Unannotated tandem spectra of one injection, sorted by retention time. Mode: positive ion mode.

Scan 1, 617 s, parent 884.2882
mz,intensity
264.270,14
563.503,100
575.511,25
577.519,12
579.828,19
580.821,8
585.496,19
586.588,14
587.507,11
589.514,10
599.505,10
611.512,19
611.879,13
612.877,9
625.525,12
866.837,100
867.752,29
884.292,100

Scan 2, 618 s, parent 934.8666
mz,intensity
264.271,8
293.226,3
311.237,4
589.522,91
606.619,5
612.614,16
613.524,14
625.522,3
630.623,29
635.506,6
637.520,13
647.507,20
649.528,5
852.731,4
899.761,6
903.747,5
916.851,100
917.765,24

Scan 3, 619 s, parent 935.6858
mz,intensity
262.256,3
264.269,5
265.270,2
311.236,2
589.522,22
590.529,33
613.508,3
613.605,5
614.527,5
630.620,8
631.630,16
637.519,2
638.524,6
647.511,3
648.510,8
877.726,100
917.861,55
918.761,15

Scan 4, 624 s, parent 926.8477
mz,intensity
575.504,10
576.508,30
577.514,32
578.521,22
579.525,20
602.523,17
603.528,25
604.539,26
605.543,27
625.519,11
626.524,36
627.529,47
628.539,24
629.544,29
652.541,32
653.544,43
891.771,10
909.786,100

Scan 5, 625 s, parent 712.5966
mz,intensity
147.117,1
161.131,2
189.161,2
203.181,1
217.195,1
233.229,2
243.215,2
255.210,1
257.223,1
259.247,2
367.341,15
368.167,2
369.353,100
428.370,2
495.449,1
652.150,1
695.574,4
712.606,68

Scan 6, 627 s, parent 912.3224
mz,intensity
589.519,1
599.505,1
606.850,2
607.857,21
608.864,24
609.870,22
610.876,16
611.881,12
612.890,8
613.527,1
613.895,3
615.541,2
617.556,1
894.865,1
895.783,2
909.411,1
912.322,100

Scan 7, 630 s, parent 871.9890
mz,intensity
243.215,6
261.219,10
369.354,100
573.470,17
573.491,14
574.501,48
575.480,29
575.512,40
576.495,19
576.518,7
577.530,14
598.496,22
599.493,43
599.517,22
600.503,7
715.626,16
784.584,36
854.702,41

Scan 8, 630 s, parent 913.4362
mz,intensity
591.542,2
592.539,2
607.854,9
608.863,84
609.870,100
610.877,83
611.882,58
612.889,37
613.893,16
614.898,2
895.864,2
896.784,2
910.405,2

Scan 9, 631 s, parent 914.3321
mz,intensity
608.864,5
609.870,39
610.876,44
611.883,35
612.888,22
613.895,10
614.899,1
911.421,1
914.332,100

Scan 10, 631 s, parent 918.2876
mz,intensity
611.891,3
611.938,2
612.889,33
613.895,100
614.902,33
615.901,3
915.427,3

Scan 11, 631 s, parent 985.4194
mz,intensity
88.112,11
89.117,1
102.128,3
985.418,100

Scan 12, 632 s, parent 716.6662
mz,intensity
135.116,2
147.116,3
148.120,2
149.132,1
161.132,3
162.135,2
175.147,2
203.178,2
234.229,2
243.211,2
244.215,2
258.231,1
259.240,2
288.277,2
369.353,61
370.356,100
371.359,71
699.601,6

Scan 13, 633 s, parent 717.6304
mz,intensity
135.115,2
147.116,2
148.120,1
149.129,1
161.133,2
162.135,2
234.229,1
243.209,1
244.216,2
245.219,1
259.239,1
288.277,1
369.353,33
370.356,96
371.360,100
372.363,39
700.605,5
717.631,71

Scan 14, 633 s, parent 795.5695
mz,intensity
137.131,1
147.117,1
175.149,1
177.157,1
184.072,1
189.155,1
215.196,1
367.196,49
369.355,12
795.566,100

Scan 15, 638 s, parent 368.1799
mz,intensity
88.110,100
89.115,39
90.092,1
90.119,4
102.085,3
102.095,2
102.124,4
199.961,1
246.234,2
280.163,3
351.250,3
351.289,6

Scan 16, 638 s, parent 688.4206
mz,intensity
147.111,6
149.127,7
161.130,1
175.155,3
257.227,2
277.223,1
280.158,4
367.337,9
369.353,100
392.277,3
392.304,5
393.289,5
653.472,17
671.525,14
671.579,6

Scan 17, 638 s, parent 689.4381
mz,intensity
121.094,1
147.121,1
184.079,1
189.169,1
205.187,2
368.161,3
369.353,100
370.355,22
591.503,2
591.560,5
672.596,3

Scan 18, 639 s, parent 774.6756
mz,intensity
60.043,1
100.113,1
102.091,32
102.127,8
184.069,1
184.083,1
287.268,1
305.249,1
344.195,1
346.208,2
369.351,24
470.437,5
774.681,100

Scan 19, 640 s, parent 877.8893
mz,intensity
239.237,2
265.253,5
266.257,3
313.274,2
339.290,2
575.505,19
576.508,32
577.518,77
578.522,100
579.534,17
580.536,28
603.535,61
604.538,86
605.553,2
606.551,5
842.773,2
860.782,17
875.007,7

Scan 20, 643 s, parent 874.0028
mz,intensity
369.350,29
573.486,7
574.479,30
574.522,12
575.495,57
576.510,100
578.525,29
599.500,18
600.507,88
601.506,7
601.531,7
602.526,26
758.584,12
786.589,50
786.617,28
829.613,13
856.710,25
856.759,52

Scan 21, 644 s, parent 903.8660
mz,intensity
263.237,3
265.253,2
575.505,8
576.509,13
577.521,5
578.523,10
601.521,39
602.525,66
603.536,67
604.539,100
605.552,35
606.556,62
629.552,10
630.556,22
632.570,2
868.783,4
886.798,25
900.939,4

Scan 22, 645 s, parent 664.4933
mz,intensity
119.088,2
147.117,3
161.141,3
165.165,3
203.175,3
367.336,4
369.349,100
439.195,4
496.268,14
552.309,5
608.405,10
629.525,4
629.543,19
646.566,3
647.514,3
647.547,9
647.578,8
647.678,2

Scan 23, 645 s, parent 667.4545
mz,intensity
135.116,3
147.116,5
149.132,2
161.132,5
162.135,2
175.147,3
189.163,2
203.179,2
215.180,2
233.226,3
243.211,4
244.214,3
257.227,2
259.242,3
287.274,3
288.277,2
369.352,84
370.356,100

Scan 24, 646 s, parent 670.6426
mz,intensity
135.117,2
147.118,2
148.119,3
149.129,2
161.136,2
162.135,3
190.164,2
215.175,2
233.231,2
244.208,2
260.238,2
288.276,1
289.278,2
369.352,14
370.356,59
371.357,100
372.361,90
373.365,24

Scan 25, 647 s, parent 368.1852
mz,intensity
88.112,100
89.116,48
90.119,7
102.091,3
102.128,2
149.129,1
157.125,1
161.130,2
199.144,2
199.965,2
259.248,1
281.101,1
323.315,2
333.272,1
351.218,2

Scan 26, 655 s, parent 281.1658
mz,intensity
57.073,1
65.040,1
93.033,1
121.028,3
122.032,3
123.035,3
149.023,51
150.026,82
151.028,100
205.088,4
206.089,8
207.093,19
263.238,3
281.165,24

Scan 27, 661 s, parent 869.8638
mz,intensity
579.536,11
580.540,54
581.544,100
582.547,81
867.059,2

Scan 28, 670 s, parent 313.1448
mz,intensity
91.054,79
105.030,13
149.023,100
165.125,5
173.137,3
187.028,5
205.086,31
212.093,3
226.993,6
230.947,4
269.027,8
269.044,17
271.169,4
271.931,3
281.251,5
295.225,3
296.190,5
313.142,71

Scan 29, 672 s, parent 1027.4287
mz,intensity
225.205,1
616.910,1
616.943,3
633.898,4
633.937,9
634.933,68
635.931,9
760.018,10
760.999,1
863.553,2
900.819,2
926.853,3
945.788,1
945.851,1
967.739,1
980.699,1
1024.149,1
1027.432,100

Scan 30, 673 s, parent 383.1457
mz,intensity
81.068,1
102.127,2
103.131,2
147.119,2
161.132,1
301.140,100
365.326,1
383.145,12

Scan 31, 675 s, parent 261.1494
mz,intensity
62.981,15
96.917,9
97.990,14
98.975,100
99.976,14
99.989,14
112.958,8
140.001,17
142.027,17
156.974,12
158.997,27
159.999,37
160.006,76
160.042,30
200.058,34
202.039,27
219.018,21
220.095,21

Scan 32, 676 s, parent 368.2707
mz,intensity
88.080,2
88.112,100
89.079,1
89.115,49
90.117,7
102.090,3
102.126,1
199.961,5
302.152,2
323.321,2
333.117,1
333.276,1
351.231,3
368.269,63

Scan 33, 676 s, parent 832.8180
mz,intensity
184.076,6
533.533,5
535.542,37
535.570,6
559.542,34
561.562,14
561.584,7
563.570,4
589.598,9
627.536,5
649.491,5
649.521,10
773.475,3
773.512,10
773.546,4
815.814,6
815.871,4
832.823,100

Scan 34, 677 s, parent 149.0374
mz,intensity
65.040,94
80.026,3
93.034,51
105.027,1
121.028,100

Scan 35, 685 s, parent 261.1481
mz,intensity
67.056,14
98.973,100
99.978,28
112.954,12
134.996,13
135.017,13
142.033,13
157.027,28
158.992,53
160.001,64
199.999,8
201.006,24
201.070,16
220.056,42
222.797,17
222.909,34
227.187,42
242.975,9

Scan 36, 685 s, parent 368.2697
mz,intensity
88.075,1
88.113,100
89.115,45
90.118,6
102.093,2
102.130,3
166.983,2
199.971,2
266.972,1
281.187,1
284.162,1
301.138,1
302.146,3
323.306,1
351.253,2
368.269,51

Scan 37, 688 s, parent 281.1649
mz,intensity
65.039,2
93.034,1
121.028,5
122.032,3
123.034,3
149.023,60
150.026,84
151.028,100
205.086,4
206.089,10
207.092,20
281.167,23

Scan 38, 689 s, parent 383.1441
mz,intensity
81.070,1
102.128,1
301.142,100
383.146,11

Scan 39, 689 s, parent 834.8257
mz,intensity
184.071,26
239.241,2
533.531,20
535.547,55
561.559,69
563.581,34
563.613,4
626.921,5
649.532,2
651.522,2
668.898,3
733.444,3
774.471,5
774.538,2
774.939,17
775.537,14
817.842,6
834.825,100

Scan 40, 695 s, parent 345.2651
mz,intensity
88.111,9
104.991,26
180.971,6
181.015,7
229.099,6
252.042,6
253.218,7
262.979,100
277.217,7
284.921,7
284.991,9
285.170,39
304.146,6
327.225,5
327.250,7
328.013,6
328.083,83
329.001,10

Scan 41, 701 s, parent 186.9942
mz,intensity
54.939,1
88.022,4
88.113,2
95.084,2
104.992,100
105.029,2
113.948,2
113.976,3
123.077,2
127.081,2
127.118,1
127.956,12
145.098,5
145.964,4
151.074,1
169.082,1
169.965,17
186.994,53

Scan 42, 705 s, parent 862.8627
mz,intensity
285.279,1
505.504,1
533.529,1
535.547,4
561.563,23
563.577,50
589.594,15
591.609,4
780.557,1
845.840,2
862.863,100

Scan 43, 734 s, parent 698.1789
mz,intensity
498.153,1
521.142,11
579.156,1
594.170,18
638.161,100
656.175,13
698.184,62

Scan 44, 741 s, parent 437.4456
mz,intensity
88.112,40
149.022,4
217.053,17
235.066,6
261.044,32
262.045,2
279.055,4
301.138,5
350.345,7
377.129,100
377.196,5
377.246,9
378.131,12
392.290,4
395.133,3
396.106,2
420.321,4
437.448,41

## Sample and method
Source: Mus musculus
Strain: C57BL/6
Material: plasma
Treatment: high-fat diet plus streptozotocin
Time: 24 weeks of age
Project: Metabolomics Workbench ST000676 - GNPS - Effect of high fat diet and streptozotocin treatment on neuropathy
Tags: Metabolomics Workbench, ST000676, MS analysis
